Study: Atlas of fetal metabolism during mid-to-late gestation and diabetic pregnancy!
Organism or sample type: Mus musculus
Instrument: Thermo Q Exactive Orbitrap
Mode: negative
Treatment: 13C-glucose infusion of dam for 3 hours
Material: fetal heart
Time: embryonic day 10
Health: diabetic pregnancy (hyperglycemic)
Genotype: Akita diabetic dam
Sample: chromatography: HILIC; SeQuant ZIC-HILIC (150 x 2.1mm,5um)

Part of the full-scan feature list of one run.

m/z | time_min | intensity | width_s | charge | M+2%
195.102 | 23.00 | 1.5e4 | 16 | - | -
107.933 | 23.00 | 1.5e4 | 74 | - | -
310.902 | 23.05 | 2.9e4 | 27 | - | -
272.883 | 23.05 | 2.4e4 | 23 | - | -
484.878 | 23.05 | 1.9e4 | 45 | - | -
233.191 | 23.05 | 1.9e4 | 20 | - | -
420.854 | 23.05 | 1.8e4 | 69 | - | -
167.118 | 23.05 | 1.7e4 | 41 | - | -
313.931 | 23.05 | 1.6e4 | 49 | - | -
458.838 | 23.05 | 1.2e4 | 39 | - | -
220.886 | 23.05 | 1.0e4 | 37 | - | -
235.953 | 23.11 | 6.8e4 | 48 | - | -
184.987 | 23.11 | 4.2e4 | 45 | - | -
248.973 | 23.11 | 3.7e4 | 20 | - | -
105.935 | 23.11 | 3.4e4 | 44 | - | -
208.934 | 23.11 | 3.1e4 | 37 | - | -
123.901 | 23.11 | 2.7e4 | 45 | - | -
184.937 | 23.11 | 2.6e4 | 27 | - | -
163.112 | 23.11 | 2.1e4 | 17 | - | -
166.076 | 23.11 | 1.8e4 | 66 | - | -
94.982 | 23.11 | 1.8e4 | 109 | - | -
158.911 | 23.11 | 1.5e4 | 31 | - | -
436.857 | 23.11 | 1.4e4 | 71 | - | -
94.976 | 23.11 | 1.4e4 | 44 | - | -
380.862 | 23.11 | 1.3e4 | 71 | - | -
496.836 | 23.11 | 1.3e4 | 63 | - | -
167.081 | 23.11 | 1.3e4 | 35 | - | -
182.989 | 23.17 | 1.3e5 | 39 | - | -
182.897 | 23.17 | 8.3e4 | 41 | - | -
343.063 | 23.17 | 4.6e4 | 64 | - | -
116.933 | 23.17 | 3.3e4 | 111 | - | -
127.947 | 23.17 | 2.1e4 | 62 | - | -
160.910 | 23.17 | 1.6e4 | 17 | - | -
125.899 | 23.17 | 1.2e4 | 56 | - | -
510.875 | 23.17 | 1.1e4 | 42 | - | -
182.955 | 23.22 | 9.9e4 | 143 | - | -
182.996 | 23.22 | 3.8e4 | 31 | - | -
120.044 | 23.22 | 3.5e4 | 31 | - | -
358.880 | 23.28 | 3.9e4 | 197 | 1 | -
94.976 | 23.28 | 1.5e4 | 54 | - | -
183.002 | 23.34 | 1.1e4 | 34 | - | -
411.089 | 23.40 | 4.7e4 | 71 | 1 | -
184.937 | 23.40 | 4.3e4 | 162 | - | -
79.956 | 23.40 | 2.7e4 | 58 | - | -
182.942 | 23.40 | 2.3e4 | 48 | - | -
376.890 | 23.40 | 1.2e4 | 121 | - | -
414.875 | 23.46 | 1.3e4 | 122 | - | -
182.998 | 23.52 | 2.9e4 | 59 | - | -
335.902 | 23.58 | 2.6e4 | 186 | - | -
186.933 | 23.58 | 1.6e4 | 129 | - | -
357.884 | 23.64 | 1.3e4 | 165 | - | -
114.935 | 23.70 | 6.4e4 | 151 | - | -
79.956 | 23.70 | 2.4e4 | 33 | - | -
540.831 | 23.70 | 1.3e4 | 144 | - | -
469.012 | 23.70 | 1.1e4 | 32 | - | -
183.031 | 23.76 | 6.2e4 | 49 | - | -
480.864 | 23.76 | 1.7e4 | 155 | - | -
184.895 | 23.76 | 1.5e4 | 33 | - | -
94.955 | 23.76 | 1.1e4 | 33 | - | -
182.898 | 23.82 | 8.0e4 | 33 | - | -
94.969 | 23.82 | 2.7e4 | 95 | - | -
337.898 | 23.82 | 2.5e4 | 179 | - | -
94.955 | 23.82 | 1.9e4 | 160 | - | -
95.004 | 23.82 | 1.4e4 | 58 | - | -
396.025 | 23.88 | 2.7e4 | 133 | - | -
95.003 | 23.88 | 1.9e4 | 33 | - | -
166.046 | 23.88 | 1.8e4 | 84 | - | -
182.987 | 23.95 | 1.2e5 | 47 | - | -
183.028 | 23.95 | 9.4e4 | 29 | - | -
185.027 | 23.95 | 3.3e4 | 84 | - | -
338.895 | 23.95 | 1.7e4 | 157 | - | -
151.039 | 23.95 | 1.1e4 | 178 | - | -
336.898 | 24.01 | 9.1e4 | 215 | - | -
106.040 | 24.01 | 5.7e4 | 25 | - | -
184.933 | 24.01 | 4.4e4 | 44 | - | -
182.946 | 24.01 | 3.5e4 | 61 | - | -
139.937 | 24.01 | 2.4e4 | 133 | - | -
184.943 | 24.01 | 1.2e4 | 54 | - | -
273.076 | 24.07 | 1.2e4 | 69 | - | -
398.020 | 24.07 | 1.1e4 | 101 | - | -
182.999 | 24.12 | 4.2e4 | 55 | - | -
167.053 | 24.12 | 2.3e4 | 130 | - | -
396.864 | 24.12 | 1.4e4 | 130 | - | -
518.849 | 24.12 | 1.2e4 | 134 | - | -
172.141 | 24.12 | 1.1e4 | 254 | - | -
167.118 | 24.12 | 1.1e4 | 40 | - | -
199.145 | 24.19 | 1.0e4 | 25 | - | -
112.960 | 24.25 | 6.9e4 | 486 | - | -
380.905 | 24.25 | 5.1e4 | 148 | - | -
184.952 | 24.25 | 3.8e4 | 167 | - | -
94.989 | 24.25 | 2.5e4 | 25 | - | -
96.983 | 24.25 | 2.4e4 | 153 | - | -
502.846 | 24.25 | 1.3e4 | 155 | - | -
94.976 | 24.25 | 1.3e4 | 26 | - | -
74.023 | 24.25 | 1.3e4 | 126 | - | -
261.113 | 24.25 | 1.3e4 | 65 | - | -
219.210 | 24.25 | 1.1e4 | 130 | - | -
182.991 | 24.30 | 1.3e5 | 33 | - | -
184.988 | 24.30 | 4.8e4 | 29 | - | -
166.076 | 24.30 | 2.3e4 | 62 | - | -
